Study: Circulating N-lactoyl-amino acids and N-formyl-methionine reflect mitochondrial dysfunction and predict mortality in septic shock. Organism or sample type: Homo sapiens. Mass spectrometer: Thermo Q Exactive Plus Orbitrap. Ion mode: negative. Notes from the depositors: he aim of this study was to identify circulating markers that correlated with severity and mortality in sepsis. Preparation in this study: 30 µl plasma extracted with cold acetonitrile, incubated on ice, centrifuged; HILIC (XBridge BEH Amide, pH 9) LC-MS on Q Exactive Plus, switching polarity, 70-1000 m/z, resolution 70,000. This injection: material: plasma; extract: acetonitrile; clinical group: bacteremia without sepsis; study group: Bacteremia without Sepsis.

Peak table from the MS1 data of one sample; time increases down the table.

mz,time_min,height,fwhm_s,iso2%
272.989,4.11,8.6e4,9,-
373.102,4.11,8.4e4,11,-
163.061,4.13,8.0e5,8,-
71.014,4.13,7.7e5,8,-
171.027,4.13,7.4e5,13,-
260.082,4.13,6.7e5,7,-
227.032,4.13,5.3e5,6,-
118.031,4.13,4.2e5,9,-
309.086,4.13,4.0e5,5,-
280.083,4.13,3.5e5,8,-
185.076,4.13,3.3e5,6,-
117.056,4.13,3.0e5,26,-
114.024,4.13,2.6e5,8,-
283.030,4.13,2.5e5,8,-
160.040,4.13,2.4e5,10,-
147.066,4.13,2.4e5,12,-
356.070,4.13,2.2e5,7,-
176.002,4.13,2.1e5,6,-
296.043,4.13,2.1e5,6,-
259.013,4.13,2.0e5,11,-
279.012,4.13,1.9e5,6,-
149.993,4.13,1.7e5,10,-
200.048,4.13,1.6e5,5,-
183.041,4.13,1.3e5,5,-
126.017,4.13,1.3e5,29,-
148.991,4.13,1.2e5,22,-
148.980,4.13,1.2e5,8,-
276.085,4.13,1.2e5,7,-
167.932,4.13,1.1e5,16,-
195.066,4.13,1.1e5,7,-
425.148,4.13,1.1e5,6,-
303.012,4.13,1.0e5,9,-
109.041,4.13,1.0e5,79,-
322.994,4.13,7.6e4,8,-
195.811,4.15,7.1e5,7,-
207.078,4.15,6.5e5,7,-
291.996,4.15,5.6e5,10,-
279.099,4.15,3.8e5,5,-
328.152,4.15,3.7e5,5,-
360.077,4.15,3.6e5,8,-
146.983,4.15,3.0e5,10,-
218.049,4.15,2.5e5,5,-
627.376,4.15,2.5e5,5,-
144.046,4.15,2.3e5,10,-
115.921,4.15,2.1e5,14,-
222.030,4.15,1.9e5,9,-
146.061,4.15,1.8e5,8,-
117.034,4.15,1.8e5,9,-
359.080,4.15,1.4e5,7,-
156.013,4.15,1.1e5,64,-
279.088,4.15,1.1e5,8,-
273.075,4.15,9.9e4,10,-
285.146,4.15,9.5e4,16,-
331.033,4.15,7.6e4,9,-
202.072,4.15,7.2e4,14,-
132.020,4.15,6.2e4,16,-
202.068,4.17,4.5e5,5,-
174.038,4.17,4.3e5,10,-
287.990,4.17,2.8e5,9,-
205.078,4.17,2.5e5,6,-
247.063,4.17,1.8e5,10,-
246.075,4.17,1.5e5,8,-
121.944,4.17,1.4e5,27,-
291.000,4.17,1.1e5,9,-
154.062,4.19,5.8e5,7,-
152.035,4.19,1.8e5,4,-
250.073,4.19,7.6e4,9,-
119.947,4.21,4.3e5,25,-
146.966,4.21,1.7e5,14,-
100.004,4.21,1.2e5,56,-
217.080,4.21,7.1e4,6,-
278.965,4.21,6.5e4,6,-
282.778,4.21,5.9e4,6,-
140.047,4.21,4.9e4,41,-
290.068,4.23,6.2e5,5,-
99.009,4.23,6.0e5,6,-
133.051,4.23,5.9e5,8,-
208.935,4.23,5.5e5,13,-
174.017,4.23,5.1e5,6,-
173.057,4.23,4.5e5,6,-
221.006,4.23,3.8e5,9,-
190.072,4.23,3.5e5,6,-
293.014,4.23,3.4e5,6,-
220.976,4.23,3.1e5,6,-
286.062,4.23,2.4e5,5,-
330.919,4.23,2.1e5,6,-
288.966,4.23,1.6e5,6,-
289.072,4.23,1.5e5,5,-
312.908,4.23,1.4e5,5,-
208.845,4.23,1.3e5,14,-
99.020,4.23,1.3e5,39,-
246.999,4.23,1.0e5,5,-
332.916,4.23,9.9e4,5,-
223.098,4.23,9.6e4,6,-
127.040,4.23,9.2e4,7,-
273.002,4.23,9.1e4,4,-
242.101,4.23,8.5e4,6,-
326.760,4.23,8.3e4,8,-
212.840,4.23,8.2e4,8,-
309.100,4.23,8.1e4,5,-
